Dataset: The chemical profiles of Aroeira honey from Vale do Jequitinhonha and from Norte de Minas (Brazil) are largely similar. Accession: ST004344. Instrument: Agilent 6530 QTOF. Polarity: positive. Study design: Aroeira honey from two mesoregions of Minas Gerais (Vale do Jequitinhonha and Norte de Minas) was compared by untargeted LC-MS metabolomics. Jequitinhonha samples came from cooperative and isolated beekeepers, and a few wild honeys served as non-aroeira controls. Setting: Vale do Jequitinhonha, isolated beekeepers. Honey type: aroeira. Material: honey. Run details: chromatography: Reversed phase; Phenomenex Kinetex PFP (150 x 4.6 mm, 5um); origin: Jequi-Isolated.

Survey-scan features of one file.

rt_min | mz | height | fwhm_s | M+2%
6.70 | 449.116 | 9.4e2 | 4 | -
6.70 | 256.109 | 9.1e2 | 4 | -
6.70 | 158.996 | 9.6e2 | 3 | -
6.71 | 401.192 | 1.5e3 | 11 | -
6.71 | 244.099 | 1.1e3 | 6 | -
6.72 | 242.100 | 3.2e3 | 4 | -
6.72 | 216.979 | 1.1e3 | 3 | -
6.73 | 220.118 | 2.7e3 | 5 | -
6.74 | 122.968 | 1.6e3 | 13 | -
6.74 | 184.098 | 1.0e3 | 2 | -
6.74 | 166.958 | 9.0e2 | 8 | -
6.75 | 111.044 | 9.4e2 | 2 | -
6.75 | 265.024 | 1.4e3 | 20 | -
6.75 | 150.114 | 1.0e3 | 4 | -
6.75 | 174.991 | 9.1e2 | 5 | -
6.76 | 382.147 | 1.1e3 | 15 | -
6.76 | 207.033 | 1.1e3 | 28 | -
6.77 | 393.204 | 1.1e3 | 3 | -
6.77 | 175.920 | 1.0e3 | 6 | -
6.77 | 178.124 | 9.5e2 | 5 | -
6.78 | 446.205 | 2.2e3 | 9 | -
6.78 | 134.893 | 1.6e3 | 4 | -
6.79 | 446.201 | 2.8e3 | 5 | -
6.80 | 241.943 | 1.8e3 | 10 | -
6.80 | 166.961 | 1.1e3 | 3 | -
6.80 | 247.144 | 1.1e3 | 3 | -
6.80 | 124.040 | 1.0e3 | 8 | -
6.80 | 126.970 | 9.7e2 | 7 | -
6.80 | 170.997 | 9.5e2 | 5 | -
6.81 | 409.162 | 1.6e3 | 3 | -
6.81 | 193.929 | 9.9e2 | 6 | -
6.83 | 342.107 | 3.0e3 | 4 | -
6.83 | 258.125 | 1.8e3 | 4 | -
6.83 | 127.073 | 1.1e3 | 20 | -
6.84 | 279.159 | 1.5e3 | 19 | -
6.84 | 375.121 | 1.1e3 | 7 | -
6.85 | 156.077 | 2.8e3 | 5 | -
6.85 | 256.109 | 2.2e3 | 4 | -
6.85 | 231.132 | 1.2e3 | 5 | -
6.85 | 219.047 | 1.2e3 | 13 | -
6.85 | 230.177 | 1.0e3 | 9 | -
6.85 | 126.949 | 9.4e2 | 12 | -
6.86 | 152.904 | 1.8e3 | 24 | -
6.86 | 228.113 | 1.4e3 | 3 | -
6.86 | 134.943 | 1.2e3 | 9 | -
6.86 | 501.159 | 3.3e3 | 3 | -
6.86 | 234.149 | 1.1e3 | 29 | -
6.86 | 353.307 | 1.0e3 | 5 | -
6.86 | 441.299 | 9.4e2 | 18 | -
6.87 | 234.114 | 1.4e3 | 6 | -
6.87 | 187.085 | 1.2e3 | 4 | -
6.87 | 174.992 | 1.1e3 | 8 | -
6.88 | 298.129 | 3.6e3 | 7 | -
6.88 | 191.118 | 2.4e3 | 5 | -
6.88 | 262.109 | 1.6e3 | 7 | -
6.88 | 173.108 | 1.5e3 | 4 | -
6.88 | 315.157 | 1.3e3 | 23 | -
6.88 | 188.070 | 1.1e3 | 3 | -
6.88 | 245.078 | 1.1e3 | 8 | -
6.88 | 109.028 | 9.4e2 | 12 | -
6.88 | 216.125 | 9.0e2 | 11 | -
6.89 | 105.070 | 2.3e3 | 6 | -
6.89 | 221.092 | 2.0e3 | 12 | -
6.89 | 105.034 | 1.3e3 | 16 | -
6.89 | 157.077 | 1.2e3 | 8 | -
6.89 | 104.107 | 1.0e3 | 14 | -
6.89 | 129.071 | 9.4e2 | 3 | -
6.90 | 285.152 | 1.9e3 | 5 | -
6.90 | 297.242 | 1.6e3 | 21 | -
6.90 | 115.960 | 1.0e3 | 4 | -
6.91 | 205.096 | 1.3e3 | 4 | -
6.91 | 170.996 | 1.2e3 | 20 | -
6.91 | 248.131 | 1.1e3 | 3 | -
6.91 | 194.118 | 2.7e3 | 7 | -
6.91 | 329.174 | 1.8e3 | 7 | -
6.91 | 152.981 | 1.4e3 | 45 | -
6.91 | 192.066 | 1.3e3 | 4 | -
6.91 | 118.066 | 1.2e3 | 4 | -
6.92 | 149.060 | 1.5e3 | 6 | -
6.92 | 174.055 | 1.0e3 | 3 | -
6.92 | 177.104 | 9.8e2 | 3 | -
6.92 | 193.929 | 9.7e2 | 7 | -
6.93 | 160.077 | 3.5e3 | 8 | -
6.93 | 121.029 | 2.7e3 | 26 | -
6.93 | 414.268 | 1.6e3 | 17 | -
6.93 | 279.160 | 1.5e3 | 24 | -
6.93 | 134.894 | 1.4e3 | 25 | -
6.93 | 159.065 | 1.2e3 | 3 | -
6.93 | 111.044 | 9.6e2 | 10 | -
6.94 | 229.134 | 1.1e3 | 3 | -
6.95 | 333.106 | 1.2e3 | 17 | -
6.95 | 140.956 | 1.2e3 | 19 | -
6.95 | 445.797 | 1.1e3 | 22 | -
6.95 | 261.040 | 9.4e2 | 3 | -
6.96 | 401.193 | 1.7e3 | 6 | -
6.96 | 229.137 | 1.1e3 | 4 | -
6.96 | 363.116 | 1.1e3 | 6 | -
6.97 | 543.183 | 2.0e3 | 4 | -
6.97 | 363.121 | 1.3e3 | 5 | -
6.97 | 231.086 | 1.1e3 | 7 | -
